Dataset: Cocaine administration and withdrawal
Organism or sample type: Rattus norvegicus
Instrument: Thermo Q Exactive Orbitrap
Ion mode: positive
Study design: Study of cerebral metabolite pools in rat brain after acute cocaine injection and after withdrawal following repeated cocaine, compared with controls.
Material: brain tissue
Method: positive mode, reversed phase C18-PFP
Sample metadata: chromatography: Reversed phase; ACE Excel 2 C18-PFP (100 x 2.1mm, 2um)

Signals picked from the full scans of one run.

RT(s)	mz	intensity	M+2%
209	258.2	3.8e4	-
209	771.4	3.6e4	-
209	417.2	3.6e4	-
209	685.2	3.5e4	-
209	746.2	3.4e4	-
209	770.6	3.3e4	-
209	819.1	3.2e4	-
209	879.3	3.1e4	-
209	714.9	3.0e4	-
209	900.0	2.9e4	-
209	738.9	2.9e4	-
209	299.1	2.8e4	-
210	737.1	1.1e5	-
210	602.8	8.5e4	-
210	606.9	7.4e4	-
210	314.3	6.1e4	-
210	425.2	5.2e4	-
210	580.1	4.9e4	-
210	733.7	4.8e4	-
210	332.0	4.4e4	-
210	608.9	4.2e4	-
210	785.2	4.1e4	-
210	579.1	3.8e4	-
210	765.6	3.8e4	-
210	82.9	3.5e4	-
210	741.1	3.4e4	-
210	874.3	3.4e4	-
210	851.4	3.3e4	-
210	746.9	3.2e4	-
210	584.9	3.2e4	-
210	667.8	3.1e4	-
210	758.3	3.1e4	-
210	820.0	3.0e4	-
210	953.8	3.0e4	-
210	774.7	3.0e4	-
210	426.2	2.8e4	-
210	448.8	1.2e5	-
210	604.9	1.1e5	-
210	179.4	1.1e5	-
210	136.2	1.0e5	-
210	359.2	9.2e4	-
210	315.0	8.9e4	-
210	331.0	7.6e4	-
210	134.3	6.8e4	-
210	578.7	6.6e4	-
210	315.9	6.3e4	-
210	423.1	5.9e4	-
210	241.0	4.7e4	-
210	795.0	4.5e4	-
210	588.5	4.2e4	-
210	468.5	4.1e4	-
210	823.9	3.5e4	-
210	752.2	3.5e4	-
210	240.1	3.4e4	-
210	601.9	3.3e4	-
210	742.6	3.1e4	-
210	835.9	3.1e4	-
210	921.1	3.0e4	-
210	415.3	2.9e4	-
211	376.3	1.2e5	-
211	250.1	1.0e5	-
211	255.2	9.6e4	-
211	913.8	6.9e4	-
211	215.1	5.6e4	-
211	775.7	4.7e4	-
211	691.0	4.7e4	-
211	776.6	4.5e4	-
211	298.0	4.4e4	-
211	593.0	4.2e4	-
211	674.0	4.0e4	-
211	256.2	3.9e4	-
211	601.3	3.8e4	-
211	859.4	3.3e4	-
211	311.8	3.2e4	-
211	436.9	3.2e4	-
211	745.1	3.0e4	-
211	806.8	2.9e4	-
211	202.2	8.7e4	-
211	818.5	5.2e4	-
211	444.9	3.9e4	-
211	920.6	3.9e4	-
211	427.2	3.5e4	-
211	691.7	3.2e4	-
211	297.0	3.0e4	-
211	758.9	2.8e4	-
211	289.1	5.2e4	-
211	686.5	5.0e4	-
211	719.5	3.8e4	-
211	99.1	2.9e4	-
211	808.4	2.8e4	-
212	214.0	9.3e4	-
212	719.0	6.4e4	-
212	117.2	5.0e4	-
212	710.0	4.3e4	-
212	686.1	4.2e4	-
212	673.6	3.6e4	-
212	329.3	3.4e4	-
212	350.1	3.2e4	-
212	95.5	1.3e5	-
212	710.5	5.7e4	-
212	260.1	5.7e4	-
212	140.3	4.2e4	-
212	712.1	3.2e4	-
213	218.0	5.7e4	-
213	366.2	4.9e4	-
213	360.1	4.1e4	-
213	188.1	3.9e4	-
213	679.4	3.0e4	-
213	390.3	1.2e5	8
213	696.4	1.0e5	-
213	340.2	5.6e4	-
213	916.3	4.5e4	-
213	903.3	3.1e4	-
213	876.6	3.1e4	-
213	871.4	3.0e4	-
213	818.0	2.8e4	-
213	388.3	2.9e4	-
213	902.6	2.8e4	-
214	416.3	5.9e4	-
214	212.9	4.4e4	-
214	287.1	3.1e4	-
214	226.1	3.1e4	-
214	399.3	2.9e4	-
215	854.2	3.1e4	-
215	208.1	5.8e4	-
215	788.2	2.9e4	-
215	621.3	2.8e4	-
216	343.2	8.0e4	-
216	807.5	6.2e4	-
216	342.6	4.5e4	-
216	344.2	4.0e4	-
216	346.2	3.2e4	-
216	899.6	3.0e4	-
216	204.2	1.2e5	-
216	306.1	9.1e4	13
216	852.9	7.8e4	-
216	853.6	7.2e4	-
216	807.1	6.5e4	-
216	688.3	3.1e4	-
216	221.0	3.1e4	-
216	889.3	3.0e4	-
216	853.3	1.3e5	-
216	690.9	8.2e4	-
216	920.8	6.8e4	-
216	832.0	5.8e4	-
216	868.8	4.8e4	-
216	372.2	4.3e4	-
216	369.4	2.9e4	-
217	370.8	9.4e4	-
217	740.3	8.3e4	-
217	381.7	6.2e4	-
217	745.6	5.3e4	-
217	869.9	4.5e4	-
217	362.2	4.3e4	-
217	935.7	3.7e4	-
217	959.1	3.6e4	-
217	813.0	3.5e4	-
217	841.6	3.2e4	-
217	934.7	2.9e4	-
217	840.4	2.9e4	-
217	824.2	6.1e4	-
217	438.3	5.8e4	-
217	891.8	4.7e4	-
217	717.9	4.7e4	-
217	748.8	3.7e4	-
217	959.8	3.6e4	-
217	318.2	2.8e4	-
218	683.3	6.3e4	-
218	304.1	5.7e4	-
218	174.2	4.0e4	-
218	421.3	3.5e4	-
218	377.2	4.2e4	-
218	518.3	3.6e4	-
218	162.1	7.4e4	-
218	268.1	3.2e4	-
218	790.0	2.9e4	-
219	95.6	1.3e5	-
219	817.7	4.7e4	-
219	905.5	3.1e4	-
219	938.4	3.0e4	-
219	910.3	2.8e4	-
220	352.3	6.5e4	-
220	273.2	5.4e4	-
220	235.2	4.2e4	-
220	394.3	3.9e4	-
220	736.2	3.1e4	-
220	402.0	8.9e4	-
220	901.3	5.9e4	-
220	834.7	3.7e4	-
220	897.3	3.4e4	-
220	121.2	3.3e4	-
220	669.1	2.9e4	-
221	392.8	1.1e5	-
221	460.4	6.3e4	-
221	403.8	6.1e4	-
221	362.1	5.4e4	-
221	345.2	4.6e4	-
221	384.2	4.2e4	-
221	784.5	4.1e4	-
221	346.2	3.4e4	-
221	393.4	3.2e4	-
221	158.2	2.8e4	-
221	940.2	2.8e4	-
221	797.5	2.8e4	-
221	669.5	1.1e5	-
221	103.2	4.9e4	-
221	674.3	3.3e4	-
221	233.1	3.3e4	-
221	176.1	3.2e4	-
221	877.3	3.8e4	-
221	562.5	3.5e4	-
221	141.2	3.2e4	-
221	279.1	3.1e4	-
221	125.2	3.0e4	-
221	905.3	2.9e4	-
222	540.4	5.4e4	-
222	184.1	5.1e4	-
222	95.1	4.9e4	-
222	912.9	4.9e4	-
222	206.2	4.2e4	-
222	382.1	3.1e4	-
222	787.1	8.5e4	-
222	914.3	5.1e4	-
222	904.7	5.0e4	-
223	330.2	4.5e4	-
223	786.7	4.3e4	-
223	867.9	3.5e4	-
223	942.1	1.1e5	-
223	944.3	4.8e4	-
223	913.7	4.6e4	-
223	933.7	4.6e4	-
223	793.9	3.8e4	-
223	805.6	3.6e4	-
223	881.5	3.1e4	-
223	873.1	2.9e4	-
224	489.9	7.7e4	-
224	312.6	6.7e4	-
224	933.1	6.5e4	-
224	998.4	5.8e4	-
224	321.2	5.3e4	-
224	853.3	4.3e4	-
224	290.0	4.3e4	-
224	555.3	4.0e4	-
224	990.6	3.9e4	-
224	872.5	3.3e4	-
224	364.3	3.3e4	-
224	882.5	3.2e4	-
224	495.3	3.1e4	-
224	401.2	9.5e4	-
224	414.7	9.3e4	-
224	476.1	9.2e4	-
224	400.1	7.1e4	-
224	430.9	7.0e4	-
224	828.3	6.9e4	-
224	407.0	6.9e4	-
224	941.8	6.1e4	-
224	406.2	6.1e4	-
224	408.1	5.8e4	-
224	476.9	5.1e4	-
224	190.1	5.1e4	-
224	409.2	4.6e4	-
224	415.2	4.6e4	-
224	833.5	4.4e4	-
224	312.1	4.3e4	-
224	474.1	3.9e4	-
224	467.2	3.7e4	-
224	459.1	3.7e4	-
224	386.0	3.7e4	-
224	979.1	3.6e4	-
224	475.2	3.5e4	-
224	410.0	3.3e4	-
224	387.2	3.2e4	-
224	556.8	3.1e4	-
224	882.0	3.0e4	-
224	359.2	7.6e4	-
224	399.0	4.6e4	-
224	363.3	4.3e4	-
224	425.9	3.9e4	-
224	890.6	3.8e4	-
224	920.7	3.6e4	-
224	373.1	3.2e4	-
224	941.3	3.1e4	-
225	361.2	7.5e4	-
225	345.2	7.0e4	-
225	360.2	6.3e4	-
225	276.3	5.8e4	-
225	562.4	4.8e4	-
225	346.3	4.7e4	-
225	854.0	4.7e4	-
225	930.3	4.5e4	-
225	960.1	4.3e4	-
225	749.3	4.0e4	-
225	926.0	3.9e4	-
225	863.7	3.7e4	-
225	852.7	3.6e4	-
225	725.7	3.3e4	-
225	347.3	3.0e4	-
225	928.2	2.8e4	-
225	377.0	1.1e5	-
225	676.0	8.2e4	-
225	376.0	7.0e4	-
225	960.6	6.4e4	-
225	772.2	6.3e4	-
225	887.3	3.3e4	-
225	945.7	3.1e4	-
225	963.1	3.0e4	-
226	185.2	1.1e5	-
226	874.1	9.7e4	-
226	935.0	3.5e4	-
226	865.6	3.4e4	-
226	955.7	3.1e4	-
226	584.5	6.0e4	-
226	375.1	4.7e4	-
226	250.2	3.0e4	-
227	837.8	4.9e4	-
227	438.3	4.0e4	-
227	366.3	2.9e4	-
227	447.7	3.8e4	-
227	504.3	3.3e4	-
227	295.2	2.9e4	-
228	436.6	1.1e5	-
228	872.4	3.9e4	-
228	924.1	3.5e4	-
228	428.0	3.2e4	-
228	314.2	3.1e4	-
228	937.3	2.9e4	-
228	313.1	6.5e4	-
228	935.1	5.7e4	-
228	194.1	5.7e4	-
228	879.0	4.5e4	-
228	999.6	3.2e4	-
228	924.8	3.0e4	-
228	871.5	4.0e4	-
228	216.2	3.9e4	-
228	908.8	3.6e4	-
229	606.4	5.5e4	-
229	991.7	4.7e4	-
229	340.2	4.3e4	-
229	896.9	1.1e5	-
229	902.3	1.0e5	-
229	890.9	8.8e4	-
229	193.2	7.4e4	-
229	526.4	5.5e4	-
229	935.6	5.3e4	-
229	745.0	3.9e4	-
229	944.7	3.7e4	-
229	989.5	3.6e4	-
229	994.9	3.6e4	-
229	904.5	3.5e4	-
229	997.4	3.2e4	-
229	260.0	3.1e4	-
229	912.1	3.0e4	-
229	363.1	2.8e4	-
230	964.2	5.9e4	-
230	896.4	5.3e4	-
230	898.8	4.4e4	-
230	943.0	4.0e4	-
230	272.1	3.4e4	-
230	460.5	3.3e4	-
230	932.3	3.1e4	-
230	458.9	1.2e5	-
230	230.1	6.3e4	-
230	958.6	4.9e4	-
230	461.1	3.5e4	-
230	467.9	1.1e5	-
230	455.3	7.6e4	-
230	969.8	6.3e4	-
230	450.3	5.8e4	-
230	857.6	5.7e4	24
230	228.1	4.9e4	-
230	714.8	4.8e4	-
230	952.5	4.4e4	-
230	971.5	3.5e4	-
230	917.2	3.3e4	-
230	976.7	3.1e4	-
231	351.1	6.0e4	-
231	779.6	5.2e4	-
231	316.1	4.0e4	-
231	386.2	3.3e4	-
231	976.9	3.1e4	-
231	317.2	7.3e4	-
232	333.1	1.0e5	-
232	206.2	9.5e4	-
232	725.2	5.7e4	-
232	157.2	4.2e4	-
232	966.6	3.5e4	-
232	189.1	5.2e4	-
232	966.0	3.7e4	-
233	480.7	8.1e4	-
233	850.2	7.4e4	-
233	724.7	4.9e4	-
233	326.3	3.1e4	-
233	352.2	1.4e5	-
233	490.0	1.4e5	-
233	334.2	1.2e5	-
233	619.9	8.0e4	-
233	472.3	7.8e4	-
233	634.2	7.4e4	-
233	628.3	7.4e4	-
233	402.1	7.1e4	-
